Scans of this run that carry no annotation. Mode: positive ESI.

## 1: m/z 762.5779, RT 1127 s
184.0352   100.0
185.0388   44.5
186.0557   38.0
187.0534   6.7

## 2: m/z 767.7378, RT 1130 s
184.0938   100.0
185.1225   13.7
707.4576   4.5
708.5454   12.5
725.7575   5.4
748.4786   13.3
762.0601   3.0
767.7360   17.6

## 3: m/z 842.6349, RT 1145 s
124.9991   3.2
146.9816   39.1
184.0731   78.1
513.2356   2.3
637.5197   19.1
659.4996   100.0
783.4934   9.0

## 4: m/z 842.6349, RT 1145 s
184.0347   2.1
659.4932   12.5
783.4700   100.0
784.5766   16.7

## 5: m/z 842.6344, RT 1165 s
184.1467   6.8
550.3921   2.8
659.5864   2.3
781.6468   2.5
782.6070   21.2
783.6202   51.3
784.6827   100.0

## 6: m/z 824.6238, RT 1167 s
184.0483   45.3
641.6808   4.5
764.6285   14.9
765.5547   100.0
766.6494   28.4
788.5811   3.8
806.6667   4.2
807.7011   2.1

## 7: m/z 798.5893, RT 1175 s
184.0597   100.0
185.0111   21.3
186.0222   7.8
511.4252   2.8
657.6039   4.4
674.6486   3.6
739.5793   6.5
754.6181   11.3
755.5464   22.5
769.2399   2.5

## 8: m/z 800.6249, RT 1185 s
184.0230   100.0
185.0120   13.4
416.1674   12.7
464.3980   31.7
659.6379   20.8
741.4005   67.9
742.5718   54.0
757.5131   18.9
770.8449   22.8
771.6787   11.9

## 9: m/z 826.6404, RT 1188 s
184.1218   47.5
462.2219   8.5
464.4126   20.5
764.7865   7.1
766.8004   9.5
767.6349   100.0
768.6915   60.0
790.5757   10.6
791.7283   6.1
808.7551   11.5

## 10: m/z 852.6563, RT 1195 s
164.8629   5.0
168.1301   5.7
184.0731   100.0
185.0776   10.2
257.8959   7.8
382.0518   4.9
523.3889   5.2
607.9133   5.7
635.1913   6.2
669.4793   6.9

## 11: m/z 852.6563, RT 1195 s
184.0989   27.5
478.3724   13.7
490.4514   22.0
492.4825   9.3
711.5591   18.1
767.6609   11.5
792.5442   20.1
793.6206   65.8
794.7147   100.0
817.6919   9.1

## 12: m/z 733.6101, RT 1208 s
184.0713   100.0
185.0343   17.0
186.0474   2.2
714.6287   12.8
715.6870   3.9

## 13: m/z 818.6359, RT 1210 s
184.0659   52.3
758.6216   4.8
759.6077   11.5
760.6363   100.0

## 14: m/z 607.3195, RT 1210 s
223.0519   18.3
241.0623   11.1
279.1143   100.0
280.1176   91.6
281.1200   13.9
297.1249   17.3
298.1281   18.5
344.0891   11.1
494.1936   15.0
607.3214   70.3

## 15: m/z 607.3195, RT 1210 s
223.0403   24.7
241.0812   31.6
279.1520   100.0
280.1170   86.2
297.1059   32.1
298.0956   29.5
335.2136   27.0
336.1971   36.5
494.2032   71.7
550.2793   86.6

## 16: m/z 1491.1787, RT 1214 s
713.5718   2.3
731.6187   57.6
732.5830   17.2
745.6036   2.9
760.5934   83.6
761.5209   30.2
774.5970   9.2
775.6055   3.2
943.6647   100.0
944.5938   38.3

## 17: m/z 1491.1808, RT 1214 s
713.6931   2.3
731.0002   3.8
731.7032   51.4
732.6747   2.8
745.7601   3.1
760.6676   83.4
761.6359   4.8
774.6881   9.1
943.7206   100.0
944.7781   6.2

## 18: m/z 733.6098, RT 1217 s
184.0539   100.0
185.0271   16.1
714.6044   14.1
715.5859   2.3

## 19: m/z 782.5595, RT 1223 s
146.9816   54.5
184.0731   100.0
185.0767   3.7
467.2524   3.1
577.5180   27.8
578.5222   3.7
599.4998   43.4
600.5040   5.9
723.4926   14.3
782.5650   4.9

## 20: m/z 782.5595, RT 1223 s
184.1031   13.0
599.5314   16.3
723.4949   100.0

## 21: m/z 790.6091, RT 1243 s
184.0211   100.0
185.0535   48.6
186.0202   50.4
186.9975   11.1
187.9393   2.1

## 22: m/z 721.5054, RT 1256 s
184.0546   100.0
185.0507   19.8
186.0376   10.9
280.2756   23.4
281.3422   4.1
479.2896   3.3
596.5599   6.0
597.5115   16.5
598.5212   3.6
663.5814   4.9

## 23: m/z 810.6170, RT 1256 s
184.0233   100.0
185.0020   6.6
626.5157   11.4
627.5178   7.0
630.6096   4.5
749.5306   6.0
750.5268   73.8
751.5156   41.2
791.6754   3.2
792.6549   10.6

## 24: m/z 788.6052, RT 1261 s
184.0391   100.0
185.0445   22.1
186.0727   9.0
504.3277   4.4
664.5327   2.5
729.5303   2.3
745.6528   6.6

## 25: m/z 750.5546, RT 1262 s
184.0435   29.4
185.0156   5.6
361.2367   10.5
364.2219   5.3
390.2503   100.0
392.2385   16.1
625.5311   21.8
626.5113   14.5
707.5136   6.4
732.5126   14.8

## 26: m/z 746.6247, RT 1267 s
184.0849   100.0
184.9729   8.8
505.3196   2.2
603.8391   10.4
604.5988   68.6
605.4636   29.2
727.5888   7.7
728.5975   4.5

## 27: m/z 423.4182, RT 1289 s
331.3944   4.9
333.3464   2.7
349.3828   13.0
351.3585   4.1
369.3620   100.0
369.9771   2.4

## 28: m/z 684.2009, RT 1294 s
149.0448   19.5
221.0844   40.5
225.0430   17.4
281.0511   18.1
285.0096   11.8
341.0177   100.0
355.0701   54.7
359.0284   44.2
400.9846   14.6
429.0884   32.1

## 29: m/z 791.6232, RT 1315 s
124.9997   3.9
184.0733   100.0
185.0768   32.2
186.0775   22.4
187.0812   2.4

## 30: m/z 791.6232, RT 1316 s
183.9955   100.0
185.0216   29.5
186.0161   19.4
187.0378   2.5
762.1630   4.3

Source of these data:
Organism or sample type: Homo sapiens
Study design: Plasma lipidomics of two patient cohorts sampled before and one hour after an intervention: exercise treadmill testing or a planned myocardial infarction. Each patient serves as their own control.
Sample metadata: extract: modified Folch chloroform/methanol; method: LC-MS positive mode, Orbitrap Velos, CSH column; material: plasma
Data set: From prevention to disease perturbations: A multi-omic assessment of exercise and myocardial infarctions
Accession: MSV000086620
